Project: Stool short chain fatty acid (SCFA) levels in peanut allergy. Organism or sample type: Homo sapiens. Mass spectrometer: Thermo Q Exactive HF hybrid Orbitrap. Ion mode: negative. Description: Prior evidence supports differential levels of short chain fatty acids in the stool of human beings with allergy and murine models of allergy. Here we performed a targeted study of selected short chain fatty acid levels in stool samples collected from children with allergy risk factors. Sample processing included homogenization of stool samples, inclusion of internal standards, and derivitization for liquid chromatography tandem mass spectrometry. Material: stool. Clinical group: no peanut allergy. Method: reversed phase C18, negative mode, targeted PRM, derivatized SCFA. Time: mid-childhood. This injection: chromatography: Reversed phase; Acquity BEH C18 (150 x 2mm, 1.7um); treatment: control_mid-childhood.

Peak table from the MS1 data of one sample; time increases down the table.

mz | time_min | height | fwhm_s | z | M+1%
209.8334 | 6.51 | 2.5e4 | 6 | - | -
191.9457 | 6.51 | 1.7e4 | 2 | - | -
182.9211 | 6.52 | 2.0e4 | 4 | - | -
297.1217 | 6.52 | 3.2e4 | 28 | - | -
254.0685 | 6.52 | 3.0e4 | 2 | - | -
224.0575 | 6.52 | 2.8e4 | 3 | - | -
354.1323 | 6.52 | 2.6e4 | 4 | - | -
231.0630 | 6.52 | 2.6e4 | 2 | - | -
310.1164 | 6.52 | 2.6e4 | 2 | - | -
206.0931 | 6.52 | 2.6e4 | 11 | - | -
156.9746 | 6.52 | 2.5e4 | 6 | - | -
266.0788 | 6.52 | 2.4e4 | 4 | - | -
353.1483 | 6.52 | 2.4e4 | 3 | - | -
238.9315 | 6.52 | 2.3e4 | 13 | - | -
175.0506 | 6.52 | 2.3e4 | 1 | - | -
311.1265 | 6.52 | 2.3e4 | 2 | - | -
199.0468 | 6.52 | 2.2e4 | 6 | - | -
273.0743 | 6.52 | 2.1e4 | 4 | - | -
173.0655 | 6.53 | 2.2e4 | 14 | - | -
205.8667 | 6.53 | 2.2e4 | 12 | - | -
233.0871 | 6.53 | 2.1e4 | 1 | - | -
288.9366 | 6.53 | 1.8e4 | 3 | - | -
365.8838 | 6.54 | 2.0e4 | 2 | - | -
156.0487 | 6.55 | 2.0e4 | 5 | - | -
171.9571 | 6.55 | 1.8e4 | 6 | - | -
290.1261 | 6.55 | 1.8e4 | 2 | - | -
232.9349 | 6.55 | 1.9e4 | 5 | - | -
246.8864 | 6.55 | 1.8e4 | 3 | - | -
170.0119 | 6.55 | 1.7e4 | 2 | - | -
151.0140 | 6.56 | 2.4e4 | 2 | - | -
346.1271 | 6.56 | 2.0e4 | 2 | - | -
271.1316 | 6.56 | 2.0e4 | 1 | - | -
268.0843 | 6.56 | 2.0e4 | 4 | - | -
322.1164 | 6.56 | 1.9e4 | 1 | - | -
215.0338 | 6.56 | 1.8e4 | 3 | - | -
160.8412 | 6.56 | 1.7e4 | 4 | - | -
251.9952 | 6.56 | 1.6e4 | 3 | - | -
180.9574 | 6.56 | 2.6e4 | 6 | - | -
320.8864 | 6.56 | 2.4e4 | 4 | - | -
180.0883 | 6.56 | 1.8e4 | 3 | - | -
